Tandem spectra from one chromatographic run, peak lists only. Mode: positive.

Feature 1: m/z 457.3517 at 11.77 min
123.042:7 124.045:2 125.019:2 137.058:3 164.080:2 179.071:1 179.104:1 181.083:3 183.061:2 197.082:3 209.079:3 211.097:2 221.112:2 223.094:2 235.132:1 237.109:4 251.125:1 253.112:2 253.143:2 255.123:3 261.129:2 267.122:2 295.149:1 311.154:2 455.226:1 455.264:1 455.334:1 457.350:100

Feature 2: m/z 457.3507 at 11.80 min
121.060:2 123.042:5 125.021:1 137.058:5 139.073:2 179.070:2 181.082:6 193.087:1 195.099:3 197.077:3 209.081:1 213.111:1 223.094:2 235.090:1 235.129:1 237.109:2 249.112:2 251.090:2 253.104:2 255.119:4 261.122:2 265.107:1 267.122:3 268.122:1 269.136:2 325.165:2 455.334:2 457.351:100

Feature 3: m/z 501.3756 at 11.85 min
121.061:2 123.042:5 132.987:1 137.055:2 179.066:2 181.082:4 195.104:1 197.078:2 209.078:3 235.130:3 237.110:6 239.126:2 240.097:1 255.119:1 267.120:1 295.150:2 305.159:1 313.139:1 313.167:1 445.326:1 499.250:1 499.298:2 499.358:3 501.376:100

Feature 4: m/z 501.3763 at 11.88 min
123.043:6 177.088:2 179.068:3 179.107:1 181.082:5 183.062:1 193.079:1 193.120:1 195.101:2 197.075:2 211.090:1 223.095:2 237.109:3 239.089:1 251.124:2 253.104:1 255.121:2 295.153:3 297.135:1 305.161:2 311.145:2 325.165:1 369.190:2 443.308:1 445.194:1 499.252:1 499.357:2 501.375:100

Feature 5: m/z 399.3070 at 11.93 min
121.062:2 123.042:2 137.055:2 138.064:2 163.071:2 181.081:2 193.083:2 195.098:3 197.077:4 207.099:3 209.077:9 217.105:2 235.127:2 237.104:3 239.080:2 245.080:2 253.140:3 267.119:2 269.141:2 283.123:2 309.124:2 309.167:2 323.141:2 397.213:2 399.307:100

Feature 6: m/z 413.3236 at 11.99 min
121.061:3 123.042:4 124.049:2 137.057:2 179.065:2 195.097:4 209.079:8 211.094:3 223.092:2 225.110:2 239.089:2 267.119:4 279.122:3 295.148:2 339.142:2 347.150:2 411.202:2 411.232:3 413.325:100

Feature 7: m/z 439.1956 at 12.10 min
121.061:37 123.041:100 137.059:34 153.053:26 163.075:39 177.090:53 179.071:36 179.102:25 181.083:36 193.086:47 195.098:52 197.078:31 207.098:28 209.078:72 235.131:27 237.077:39 237.108:65 251.126:45 253.106:29 255.124:35 263.130:31 267.118:35 281.144:26 295.148:45 309.134:57 365.160:29 437.176:38 437.220:49

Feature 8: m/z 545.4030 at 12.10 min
123.041:2 137.059:2 175.037:1 181.084:3 182.086:1 191.067:1 195.099:4 197.077:2 209.076:2 209.114:1 235.137:1 237.113:2 251.120:1 255.119:2 267.117:1 271.118:2 295.125:1 295.155:1 323.146:1 329.151:1 349.194:1 354.201:1 403.214:1 543.282:2 543.375:3 543.430:1 545.403:100

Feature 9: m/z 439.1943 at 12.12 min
121.064:23 123.042:100 137.057:38 163.075:17 164.078:18 179.068:28 181.082:27 183.062:24 193.084:41 195.099:39 197.081:36 207.097:30 209.074:24 221.114:17 223.092:29 235.129:28 237.109:47 251.122:31 253.106:17 253.141:16 267.117:19 268.127:21 277.143:20 295.153:20 307.122:17 311.152:19 379.176:23 437.232:55

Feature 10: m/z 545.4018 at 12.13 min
123.042:5 124.046:1 137.060:1 138.065:1 181.086:2 183.061:1 195.097:1 197.074:2 209.078:3 237.110:1 239.088:2 251.086:1 255.120:2 267.121:5 283.110:2 343.214:1 347.187:1 397.180:1 487.417:2 542.328:1 543.239:1 543.320:2 543.392:2 545.401:100

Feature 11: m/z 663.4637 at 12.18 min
123.041:8 137.057:5 158.967:2 175.035:2 181.082:3 191.033:2 193.082:2 197.076:2 209.080:6 223.093:2 237.111:3 265.101:2 269.133:2 295.119:2 295.153:2 311.149:2 323.147:3 341.158:2 343.172:2 349.196:2 660.424:2 660.468:2 660.538:2 661.365:2 661.413:3 661.449:4 661.538:4 663.465:100

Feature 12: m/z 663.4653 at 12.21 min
123.042:6 137.060:3 159.039:2 163.073:2 179.068:4 193.083:2 197.081:2 209.081:5 237.113:2 247.164:2 249.108:2 251.126:3 255.122:3 265.144:2 293.138:2 324.143:2 331.145:2 333.168:2 349.168:2 357.204:2 660.477:2 660.532:11 661.340:2 661.448:4 661.542:4 663.466:100

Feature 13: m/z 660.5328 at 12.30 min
123.042:1 124.086:1 137.057:1 181.083:1 197.078:1 237.112:1 309.161:1 361.170:1 657.354:2 658.375:1 660.533:100

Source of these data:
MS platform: maXis
Run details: run type: standard; material: synthetic N-acyl amide mixture from C17:1 fatty acid; method: LC-MS/MS positive mode, maXis Q-ToF
Title: Synthetic mixtures of acyl amides
